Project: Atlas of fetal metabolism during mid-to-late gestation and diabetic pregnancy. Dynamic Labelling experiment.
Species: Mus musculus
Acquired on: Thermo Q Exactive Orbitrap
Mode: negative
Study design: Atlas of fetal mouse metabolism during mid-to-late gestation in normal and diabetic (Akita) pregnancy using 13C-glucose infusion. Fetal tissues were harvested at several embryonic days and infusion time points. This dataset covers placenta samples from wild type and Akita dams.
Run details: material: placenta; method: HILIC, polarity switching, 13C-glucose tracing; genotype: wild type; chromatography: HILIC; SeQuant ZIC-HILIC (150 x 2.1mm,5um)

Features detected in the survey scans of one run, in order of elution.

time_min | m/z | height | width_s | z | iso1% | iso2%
1.20 | 417.178 | 1.6e4 | 53 | - | - | -
1.20 | 158.943 | 1.5e4 | 46 | - | - | -
1.20 | 329.976 | 1.3e4 | 43 | - | - | -
1.20 | 435.940 | 1.2e4 | 43 | - | - | -
1.20 | 229.918 | 1.2e4 | 43 | - | - | -
1.20 | 369.968 | 1.1e4 | 40 | - | - | -
1.20 | 410.819 | 1.0e4 | 20 | - | - | -
1.20 | 85.958 | 9.9e3 | 36 | - | - | -
1.20 | 235.180 | 9.2e3 | 20 | - | - | -
1.20 | 207.138 | 8.0e3 | 27 | - | - | -
1.20 | 403.851 | 7.6e3 | 26 | - | - | -
1.20 | 94.982 | 7.2e3 | 33 | - | - | -
1.26 | 196.064 | 3.4e4 | 50 | - | - | -
1.26 | 401.854 | 2.0e4 | 50 | - | - | -
1.26 | 670.753 | 1.3e4 | 46 | - | - | -
1.26 | 140.932 | 1.3e4 | 43 | - | - | -
1.26 | 238.884 | 1.3e4 | 33 | - | - | -
1.26 | 227.056 | 1.2e4 | 46 | - | - | -
1.26 | 133.051 | 1.2e4 | 73 | - | - | -
1.26 | 178.902 | 9.9e3 | 40 | - | - | -
1.26 | 292.191 | 8.8e3 | 40 | - | - | -
1.26 | 712.743 | 8.8e3 | 23 | - | - | -
1.31 | 384.893 | 1.2e4 | 50 | - | - | -
1.31 | 82.040 | 1.1e4 | 30 | - | - | -
1.31 | 566.786 | 9.4e3 | 33 | - | - | -
1.31 | 92.024 | 9.3e3 | 30 | - | - | -
1.31 | 237.090 | 9.3e3 | 27 | - | - | -
1.31 | 150.888 | 8.8e3 | 33 | - | - | -
1.31 | 434.853 | 8.6e3 | 23 | - | - | -
1.31 | 121.039 | 8.2e3 | 63 | - | - | -
1.31 | 185.963 | 8.2e3 | 13 | - | - | -
1.31 | 95.024 | 8.1e3 | 33 | - | - | -
1.37 | 646.782 | 7.6e3 | 20 | - | - | -
1.42 | 166.047 | 2.5e4 | 69 | - | - | -
1.42 | 94.976 | 8.3e3 | 53 | - | - | -
1.53 | 653.299 | 8.5e4 | 13 | - | - | -
1.59 | 547.281 | 6.2e4 | 13 | - | - | -
1.64 | 249.149 | 1.1e5 | 21 | - | - | -
1.64 | 773.530 | 1.0e5 | 9 | - | - | -
1.64 | 236.105 | 5.4e4 | 16 | - | - | -
1.64 | 167.052 | 4.1e4 | 230 | - | - | -
1.69 | 183.138 | 1.5e5 | 9 | - | - | -
1.69 | 169.122 | 1.3e5 | 21 | - | - | -
1.74 | 239.059 | 1.7e5 | 12 | - | - | -
1.74 | 890.552 | 1.1e5 | 12 | - | - | -
1.74 | 199.133 | 1.1e5 | 18 | - | - | -
1.79 | 211.133 | 1.5e5 | 18 | - | - | -
1.79 | 391.199 | 1.3e5 | 21 | - | - | -
1.79 | 143.070 | 1.2e5 | 15 | - | - | -
1.79 | 816.536 | 1.1e5 | 17 | - | - | -
1.79 | 185.117 | 1.1e5 | 15 | - | - | -
1.79 | 139.111 | 9.4e4 | 17 | - | - | -
1.79 | 159.101 | 9.2e4 | 8 | - | - | -
1.79 | 892.568 | 8.9e4 | 17 | - | - | -
1.79 | 173.117 | 8.6e4 | 21 | - | - | -
1.79 | 221.153 | 7.2e4 | 24 | - | - | -
1.79 | 134.893 | 7.0e4 | 21 | - | - | -
1.79 | 826.559 | 6.7e4 | 17 | - | - | -
1.79 | 177.091 | 6.1e4 | 18 | - | - | -
1.79 | 213.076 | 5.9e4 | 21 | - | - | -
1.79 | 145.049 | 5.6e4 | 33 | - | - | -
1.83 | 171.101 | 1.6e5 | 30 | - | - | -
1.83 | 616.469 | 1.5e5 | 18 | - | - | -
1.83 | 894.583 | 1.5e5 | 21 | 1 | 68 | -
1.83 | 208.133 | 1.0e5 | 15 | - | - | -
1.83 | 140.070 | 8.7e4 | 40 | - | - | -
1.83 | 187.133 | 7.3e4 | 37 | - | - | -
1.83 | 141.091 | 7.2e4 | 24 | - | - | -
1.88 | 184.133 | 1.1e5 | 18 | - | - | -
1.88 | 228.160 | 9.6e4 | 21 | - | - | -
1.88 | 151.039 | 9.1e4 | 30 | - | - | -
1.88 | 142.086 | 6.8e4 | 18 | - | - | -
1.88 | 187.096 | 5.7e4 | 40 | - | - | -
1.88 | 169.086 | 5.0e4 | 27 | - | - | -
1.93 | 155.070 | 9.9e4 | 12 | - | - | -
1.93 | 204.087 | 9.4e4 | 12 | - | - | -
1.93 | 99.044 | 8.4e4 | 18 | - | - | -
1.93 | 196.133 | 6.5e4 | 21 | - | - | -
1.93 | 183.101 | 6.5e4 | 12 | - | - | -
1.93 | 113.059 | 5.5e4 | 50 | - | - | -
1.93 | 132.055 | 5.2e4 | 42 | - | - | -
1.93 | 199.096 | 4.6e4 | 15 | - | - | -
1.93 | 153.091 | 4.4e4 | 15 | - | - | -
1.93 | 112.039 | 3.5e4 | 86 | - | - | -
1.98 | 308.116 | 1.6e5 | 12 | - | - | -
1.98 | 378.240 | 1.3e5 | 9 | - | - | -
1.98 | 144.974 | 9.8e4 | 29 | - | - | -
1.98 | 157.086 | 9.6e4 | 30 | - | - | -
1.98 | 381.203 | 8.7e4 | 12 | - | - | -
1.98 | 482.118 | 6.2e4 | 12 | - | - | -
1.98 | 185.081 | 5.1e4 | 72 | - | - | -
2.03 | 192.065 | 1.7e5 | 12 | - | - | -
2.03 | 271.227 | 1.3e5 | 9 | - | - | -
2.03 | 146.081 | 4.7e4 | 13 | - | - | -
2.03 | 201.076 | 3.8e4 | 19 | - | - | -
2.03 | 145.122 | 3.0e4 | 43 | - | - | -
2.08 | 144.044 | 1.7e5 | 16 | - | - | -
2.08 | 152.070 | 1.5e5 | 13 | - | - | -
2.08 | 265.118 | 1.3e5 | 15 | - | - | -
2.08 | 201.112 | 1.2e5 | 13 | - | - | -
2.08 | 134.893 | 1.2e5 | 30 | - | - | -
2.08 | 451.088 | 1.1e5 | 13 | - | - | -
2.08 | 209.090 | 8.7e4 | 23 | - | - | -
2.08 | 156.065 | 8.0e4 | 16 | - | - | -
2.08 | 237.090 | 8.0e4 | 9 | - | - | -
2.08 | 128.034 | 6.9e4 | 13 | - | - | -
2.08 | 157.049 | 6.2e4 | 86 | - | - | -
2.08 | 159.065 | 5.0e4 | 29 | - | - | -
2.08 | 123.055 | 4.8e4 | 30 | - | - | -
2.08 | 99.924 | 4.3e4 | 83 | - | - | -
2.08 | 117.927 | 3.7e4 | 40 | - | - | -
2.08 | 173.044 | 2.9e4 | 36 | - | - | -
2.08 | 144.110 | 2.9e4 | 64 | - | - | -
2.08 | 166.059 | 2.3e4 | 70 | - | - | -
2.14 | 506.830 | 1.5e5 | 70 | - | - | -
2.14 | 138.055 | 1.2e5 | 43 | - | - | -
2.14 | 347.885 | 1.2e5 | 26 | - | - | -
2.14 | 824.723 | 1.1e5 | 30 | - | - | -
2.14 | 546.823 | 9.3e4 | 57 | - | - | -
2.14 | 343.895 | 8.2e4 | 87 | - | - | -
2.14 | 170.100 | 6.9e4 | 45 | - | - | -
2.14 | 930.687 | 6.9e4 | 27 | - | - | -
2.14 | 166.060 | 4.3e4 | 74 | - | - | -
2.14 | 290.028 | 3.9e4 | 130 | - | - | -
2.14 | 449.859 | 3.7e4 | 77 | - | - | -
2.14 | 166.045 | 2.9e4 | 16 | - | - | -
2.19 | 612.794 | 1.4e5 | 33 | - | - | -
2.19 | 367.881 | 1.1e5 | 23 | - | - | -
2.19 | 718.759 | 7.6e4 | 30 | - | - | -
2.19 | 483.945 | 5.3e4 | 110 | - | - | -
2.19 | 589.909 | 4.4e4 | 104 | - | - | -
2.19 | 652.787 | 4.3e4 | 33 | - | - | -
2.19 | 629.902 | 3.9e4 | 97 | - | - | -
2.19 | 758.751 | 3.3e4 | 30 | - | - | -
2.19 | 188.070 | 2.8e4 | 27 | - | - | -
2.19 | 94.992 | 2.7e4 | 27 | - | - | -
2.19 | 278.928 | 1.2e4 | 71 | - | - | -
2.19 | 182.987 | 1.2e4 | 61 | - | - | -
2.25 | 194.905 | 1.1e5 | 74 | - | - | -
2.25 | 109.028 | 9.0e4 | 10 | - | - | -
2.25 | 132.922 | 5.0e4 | 96 | - | - | -
2.25 | 205.047 | 4.0e4 | 17 | - | - | -
2.25 | 217.016 | 3.5e4 | 13 | - | - | -
2.25 | 148.050 | 1.9e4 | 74 | - | - | -
2.25 | 82.028 | 1.8e4 | 67 | - | - | -
2.25 | 121.050 | 1.7e4 | 67 | - | - | -
2.25 | 628.768 | 1.7e4 | 67 | - | - | -
2.25 | 840.696 | 1.4e4 | 64 | - | - | -
2.25 | 189.941 | 1.3e4 | 67 | - | - | -
2.25 | 119.034 | 1.2e4 | 67 | - | - | -
2.25 | 377.141 | 1.1e4 | 64 | - | - | -
2.25 | 125.023 | 1.0e4 | 20 | - | - | -
2.30 | 179.010 | 4.2e4 | 13 | - | - | -
2.30 | 166.046 | 3.3e4 | 47 | - | - | -
2.30 | 74.989 | 2.1e4 | 20 | - | - | -
2.30 | 394.850 | 1.8e4 | 44 | - | - | -
2.30 | 369.968 | 1.7e4 | 37 | - | - | -
2.30 | 564.789 | 1.6e4 | 37 | - | - | -
2.30 | 96.968 | 1.4e4 | 67 | - | - | -
2.30 | 118.950 | 1.4e4 | 41 | - | - | -
2.30 | 335.882 | 1.1e4 | 34 | - | - | -
2.36 | 246.056 | 8.2e4 | 47 | - | - | -
2.36 | 177.021 | 4.8e4 | 30 | - | - | -
2.36 | 120.055 | 2.3e4 | 87 | - | - | -
2.36 | 498.817 | 2.1e4 | 40 | - | - | -
2.36 | 118.040 | 1.9e4 | 74 | - | - | -
2.36 | 231.076 | 1.8e4 | 34 | - | - | -
2.36 | 401.854 | 1.6e4 | 30 | - | - | -
2.36 | 227.056 | 1.3e4 | 34 | - | - | -
2.36 | 435.940 | 1.3e4 | 31 | - | - | -
2.36 | 145.086 | 9.5e3 | 24 | - | - | -
2.41 | 202.050 | 1.3e5 | 20 | - | - | -
2.41 | 352.861 | 6.8e4 | 44 | - | - | -
2.41 | 196.064 | 3.8e4 | 44 | - | - | -
2.41 | 224.012 | 2.6e4 | 40 | - | - | -
2.41 | 354.858 | 2.4e4 | 37 | - | - | -
2.41 | 295.890 | 2.2e4 | 40 | - | - | -
2.41 | 125.899 | 1.9e4 | 30 | - | - | -
2.41 | 203.019 | 1.8e4 | 20 | - | - | -
2.41 | 83.961 | 1.5e4 | 37 | - | - | -
2.41 | 220.917 | 1.5e4 | 27 | - | - | -
2.41 | 460.822 | 1.4e4 | 20 | - | - | -
2.41 | 193.049 | 1.1e4 | 31 | - | - | -
2.47 | 246.897 | 1.2e5 | 47 | - | - | -
2.47 | 286.890 | 7.1e4 | 47 | - | - | -
2.47 | 114.935 | 7.0e4 | 27 | - | - | -
2.47 | 392.853 | 5.4e4 | 47 | - | - | -
2.47 | 123.901 | 4.8e4 | 110 | - | - | -
2.47 | 458.825 | 3.4e4 | 40 | - | - | -
2.47 | 116.933 | 3.2e4 | 41 | - | - | -
2.47 | 127.050 | 3.1e4 | 30 | - | - | -
2.47 | 288.887 | 2.5e4 | 44 | - | - | -
2.47 | 182.922 | 2.3e4 | 37 | - | - | -
2.47 | 417.178 | 2.0e4 | 44 | - | - | -
2.47 | 132.866 | 2.0e4 | 30 | - | - | -
2.47 | 189.925 | 1.7e4 | 37 | - | - | -
2.47 | 329.976 | 1.4e4 | 41 | - | - | -
2.47 | 134.864 | 1.1e4 | 20 | - | - | -
2.53 | 180.925 | 6.1e4 | 47 | - | - | -
2.53 | 204.980 | 4.3e4 | 13 | - | - | -
2.53 | 248.894 | 4.3e4 | 44 | - | - | -
2.53 | 248.053 | 3.3e4 | 40 | - | - | -
2.53 | 92.927 | 2.0e4 | 27 | - | - | -
2.53 | 94.924 | 1.3e4 | 24 | - | - | -
2.53 | 475.933 | 1.1e4 | 24 | - | - | -
2.53 | 94.976 | 9.2e3 | 47 | - | - | -
2.59 | 241.082 | 8.5e4 | 27 | - | - | -
2.59 | 277.059 | 5.9e4 | 24 | - | - | -
2.59 | 198.040 | 2.2e4 | 37 | - | - | -
2.59 | 263.064 | 2.1e4 | 24 | - | - | -
2.59 | 279.056 | 1.9e4 | 21 | - | - | -
2.59 | 114.957 | 1.1e4 | 57 | - | - | -
2.59 | 297.046 | 1.0e4 | 24 | - | - | -
2.59 | 172.060 | 9.0e3 | 31 | - | - | -
2.59 | 227.164 | 8.9e3 | 24 | - | - | -
2.64 | 133.990 | 2.6e4 | 17 | - | - | -
2.64 | 164.985 | 2.5e4 | 14 | - | - | -
2.64 | 233.011 | 1.7e4 | 14 | - | - | -
2.70 | 226.047 | 1.7e4 | 20 | - | - | -
2.70 | 177.091 | 1.3e4 | 74 | - | - | -
2.70 | 277.184 | 1.2e4 | 61 | - | - | -
2.70 | 96.983 | 1.1e4 | 51 | - | - | -
2.76 | 305.215 | 1.1e4 | 54 | - | - | -
2.76 | 408.853 | 1.0e4 | 31 | - | - | -
2.81 | 151.050 | 4.1e4 | 20 | - | - | -
2.81 | 136.990 | 1.8e4 | 57 | - | - | -
2.81 | 331.266 | 1.2e4 | 64 | - | - | -
2.81 | 83.012 | 9.2e3 | 30 | - | - | -
2.87 | 154.997 | 8.1e4 | 17 | - | - | -
2.87 | 179.034 | 4.5e4 | 20 | - | - | -
2.87 | 107.049 | 4.2e4 | 34 | - | - | -
2.87 | 136.006 | 2.1e4 | 20 | - | - | -
2.87 | 146.985 | 1.8e4 | 74 | - | - | -
2.87 | 163.017 | 1.7e4 | 17 | - | - | -
2.87 | 222.076 | 1.2e4 | 41 | - | - | -
2.87 | 801.838 | 9.8e3 | 41 | - | - | -
2.93 | 132.011 | 1.6e5 | 34 | - | - | -
2.93 | 113.034 | 5.5e4 | 20 | - | - | -
2.93 | 208.027 | 5.0e4 | 24 | - | - | -
2.93 | 252.087 | 4.9e4 | 51 | - | - | -
2.93 | 211.015 | 4.4e4 | 41 | - | - | -
2.93 | 111.055 | 2.8e4 | 44 | - | - | -
2.93 | 90.017 | 2.6e4 | 20 | - | - | -
2.93 | 232.997 | 2.3e4 | 41 | - | - | -
2.93 | 318.921 | 1.9e4 | 71 | - | - | -
2.93 | 168.998 | 1.8e4 | 14 | - | - | -
2.93 | 153.993 | 1.8e4 | 27 | - | - | -
2.93 | 195.032 | 1.7e4 | 24 | - | - | -
2.93 | 419.063 | 1.5e4 | 24 | - | - | -
2.93 | 434.854 | 1.1e4 | 37 | - | - | -
2.93 | 171.076 | 1.0e4 | 27 | - | - | -
2.93 | 338.961 | 8.6e3 | 17 | - | - | -
2.98 | 163.039 | 8.9e4 | 40 | - | - | -
2.98 | 172.957 | 8.1e4 | 80 | - | - | -
2.98 | 88.039 | 7.2e4 | 40 | - | - | -
2.98 | 119.049 | 5.4e4 | 27 | - | - | -
2.98 | 143.045 | 4.0e4 | 41 | - | - | -
2.98 | 173.092 | 2.7e4 | 34 | - | - | -
2.98 | 180.040 | 2.3e4 | 30 | - | - | -
2.98 | 325.106 | 2.1e4 | 47 | - | - | -
2.98 | 215.066 | 1.8e4 | 44 | - | - | -
2.98 | 156.011 | 1.6e4 | 71 | - | - | -
2.98 | 122.023 | 1.4e4 | 67 | - | - | -
2.98 | 121.064 | 1.4e4 | 37 | - | - | -
2.98 | 225.087 | 1.3e4 | 44 | - | - | -
2.98 | 110.035 | 1.2e4 | 67 | - | - | -
2.98 | 359.890 | 1.1e4 | 23 | - | - | -
2.98 | 437.072 | 1.0e4 | 27 | - | - | -
2.98 | 160.096 | 9.4e3 | 17 | - | - | -
2.98 | 218.091 | 8.7e3 | 14 | - | - | -
3.04 | 180.032 | 6.2e4 | 40 | - | - | -
3.04 | 166.046 | 2.6e4 | 71 | - | - | -
3.04 | 263.043 | 2.6e4 | 23 | - | - | -
3.04 | 144.029 | 2.0e4 | 37 | - | - | -
3.04 | 188.055 | 1.9e4 | 61 | - | - | -
3.04 | 262.066 | 1.7e4 | 51 | - | - | -
3.04 | 100.003 | 1.4e4 | 51 | - | - | -
3.04 | 309.112 | 1.3e4 | 17 | - | - | -
3.04 | 158.117 | 1.3e4 | 34 | - | - | -
3.04 | 161.063 | 1.2e4 | 20 | - | - | -
3.04 | 173.956 | 7.8e3 | 17 | - | - | -
3.10 | 227.066 | 1.0e5 | 23 | 1 | 13 | -
3.10 | 129.018 | 6.3e4 | 24 | - | - | -
3.10 | 255.088 | 3.7e4 | 30 | - | - | -
3.10 | 185.055 | 3.4e4 | 37 | - | - | -
3.10 | 183.966 | 2.4e4 | 80 | - | - | -
3.10 | 133.049 | 2.2e4 | 33 | - | - | -
3.10 | 249.048 | 2.1e4 | 23 | - | - | -
3.10 | 184.060 | 2.1e4 | 27 | - | - | -
3.10 | 281.088 | 2.0e4 | 30 | - | - | -
3.10 | 135.028 | 1.4e4 | 23 | - | - | -
3.10 | 216.087 | 1.2e4 | 30 | - | - | -
3.10 | 264.160 | 8.8e3 | 41 | - | - | -
3.15 | 117.018 | 9.7e4 | 30 | - | - | -
3.15 | 238.086 | 7.2e4 | 27 | 1 | 25 | 61
3.15 | 417.974 | 6.6e4 | 107 | - | - | -
3.15 | 154.946 | 6.4e4 | 87 | - | - | -
3.15 | 187.999 | 5.5e4 | 27 | - | - | -
3.15 | 189.003 | 5.5e4 | 30 | - | - | -
3.15 | 253.130 | 2.0e4 | 30 | - | - | -
3.15 | 174.055 | 1.8e4 | 17 | - | - | -
3.15 | 198.953 | 1.3e4 | 54 | - | - | -
3.15 | 187.084 | 1.2e4 | 23 | - | - | -
3.15 | 123.044 | 1.1e4 | 64 | - | - | -
3.15 | 131.034 | 1.1e4 | 33 | - | - | -
3.15 | 272.921 | 9.6e3 | 51 | - | - | -
3.21 | 149.045 | 6.2e4 | 27 | - | - | -
3.21 | 244.905 | 5.1e4 | 143 | - | - | -
3.21 | 416.840 | 4.1e4 | 101 | - | - | -
3.21 | 222.991 | 3.9e4 | 13 | - | - | -
3.21 | 203.103 | 3.2e4 | 50 | - | - | -
3.21 | 215.128 | 1.6e4 | 20 | - | - | -
3.21 | 100.039 | 1.5e4 | 67 | - | - | -
3.21 | 310.115 | 1.4e4 | 20 | - | - | -
3.21 | 261.054 | 1.3e4 | 27 | - | - | -
3.21 | 109.028 | 9.9e3 | 23 | - | - | -
3.21 | 124.050 | 8.9e3 | 33 | - | - | -
3.26 | 159.028 | 4.2e4 | 20 | - | - | -
3.26 | 104.042 | 3.0e4 | 50 | - | - | -
3.26 | 257.077 | 2.7e4 | 17 | - | - | -
3.26 | 194.096 | 2.2e4 | 20 | - | - | -
3.26 | 227.991 | 1.9e4 | 17 | - | - | -
3.26 | 139.050 | 1.1e4 | 47 | - | - | -
3.26 | 185.045 | 8.7e3 | 33 | - | - | -
3.31 | 151.011 | 9.4e4 | 13 | - | - | -
3.31 | 135.044 | 7.0e4 | 33 | - | - | -
3.31 | 172.993 | 4.7e4 | 13 | - | - | -
3.31 | 126.904 | 3.4e4 | 33 | - | - | -
3.31 | 231.043 | 3.1e4 | 27 | - | - | -
3.31 | 114.018 | 2.3e4 | 77 | - | - | -
3.31 | 208.060 | 2.3e4 | 13 | - | - | -
3.31 | 251.078 | 2.2e4 | 13 | - | - | -
3.37 | 178.017 | 1.0e5 | 27 | - | - | -
3.37 | 114.935 | 5.0e4 | 57 | - | - | -
3.37 | 523.938 | 5.0e4 | 97 | - | - | -
3.37 | 203.031 | 3.2e4 | 20 | - | - | -
3.37 | 224.022 | 3.1e4 | 20 | - | - | -
3.43 | 201.056 | 5.9e4 | 33 | - | - | -
3.43 | 327.084 | 4.9e4 | 33 | - | - | -
3.43 | 272.018 | 4.2e4 | 130 | - | - | -
3.43 | 266.089 | 3.1e4 | 23 | - | - | -
3.43 | 375.158 | 2.8e4 | 36 | - | - | -
3.43 | 587.927 | 2.7e4 | 40 | - | - | -
3.43 | 521.955 | 2.6e4 | 36 | - | - | -
3.43 | 361.003 | 2.5e4 | 60 | - | - | -
3.48 | 129.015 | 9.7e4 | 24 | - | - | -
3.48 | 213.063 | 4.6e4 | 40 | - | - | -
3.48 | 248.053 | 4.3e4 | 36 | - | - | -
3.48 | 302.065 | 4.3e4 | 24 | - | - | -
3.48 | 321.010 | 3.5e4 | 127 | - | - | -
3.48 | 384.893 | 3.4e4 | 107 | - | - | -
3.48 | 276.084 | 3.2e4 | 27 | - | - | -
3.48 | 458.825 | 2.3e4 | 30 | - | - | -
3.48 | 369.968 | 1.7e4 | 57 | - | - | -
3.54 | 189.054 | 1.7e5 | 24 | - | - | -
3.54 | 115.019 | 1.5e5 | 30 | - | - | -
3.54 | 377.982 | 9.2e4 | 110 | - | - | -
3.54 | 270.974 | 8.4e4 | 24 | - | - | -
3.54 | 192.997 | 6.6e4 | 24 | - | - | -
3.54 | 350.869 | 4.1e4 | 107 | - | - | -
3.54 | 350.108 | 3.5e4 | 27 | - | - | -
3.54 | 359.123 | 3.3e4 | 24 | - | - | -
3.54 | 230.113 | 3.0e4 | 30 | - | - | -
3.54 | 326.187 | 2.9e4 | 183 | - | - | -
3.54 | 288.071 | 2.8e4 | 23 | - | - | -
3.54 | 250.036 | 2.2e4 | 121 | - | - | -
3.54 | 72.992 | 2.1e4 | 37 | - | - | -
3.54 | 77.968 | 2.0e4 | 50 | - | - | -
3.60 | 199.036 | 1.1e5 | 43 | - | - | -
3.60 | 94.037 | 7.6e4 | 24 | - | - | -
3.60 | 114.023 | 5.3e4 | 20 | - | - | -
3.60 | 197.030 | 5.0e4 | 24 | - | - | -
3.60 | 310.877 | 4.8e4 | 140 | - | - | -
3.60 | 89.001 | 4.7e4 | 27 | - | - | -
3.60 | 288.985 | 3.7e4 | 20 | - | - | -
3.60 | 300.111 | 3.5e4 | 24 | - | - | -
3.65 | 317.124 | 1.3e5 | 23 | - | - | -
3.65 | 89.035 | 7.5e4 | 30 | - | - | -
3.65 | 286.890 | 6.3e4 | 43 | - | - | -
3.65 | 138.018 | 5.1e4 | 158 | - | - | -
3.65 | 328.044 | 4.7e4 | 40 | - | - | -
3.65 | 202.071 | 3.6e4 | 20 | - | - | -
3.65 | 145.013 | 3.3e4 | 30 | - | - | -
3.65 | 339.199 | 2.3e4 | 117 | - | - | -
3.71 | 177.033 | 1.1e5 | 20 | - | - | -
3.71 | 73.028 | 9.9e4 | 36 | - | - | -
3.71 | 246.897 | 8.6e4 | 63 | - | - | -
3.71 | 360.070 | 8.6e4 | 30 | - | - | -
3.71 | 352.861 | 5.2e4 | 27 | - | - | -
3.71 | 246.056 | 4.8e4 | 66 | - | - | -
3.71 | 217.051 | 4.7e4 | 23 | - | - | -
3.71 | 223.038 | 4.7e4 | 20 | - | - | -
3.71 | 143.045 | 4.1e4 | 16 | - | - | -
3.71 | 212.957 | 2.8e4 | 107 | - | - | -
3.71 | 248.894 | 2.7e4 | 70 | - | - | -
3.71 | 199.015 | 2.7e4 | 16 | - | - | -
3.76 | 222.029 | 7.8e4 | 36 | - | - | -
3.76 | 180.925 | 4.8e4 | 70 | - | - | -
3.76 | 308.124 | 4.5e4 | 23 | - | - | -
3.76 | 219.076 | 4.0e4 | 43 | - | - | -
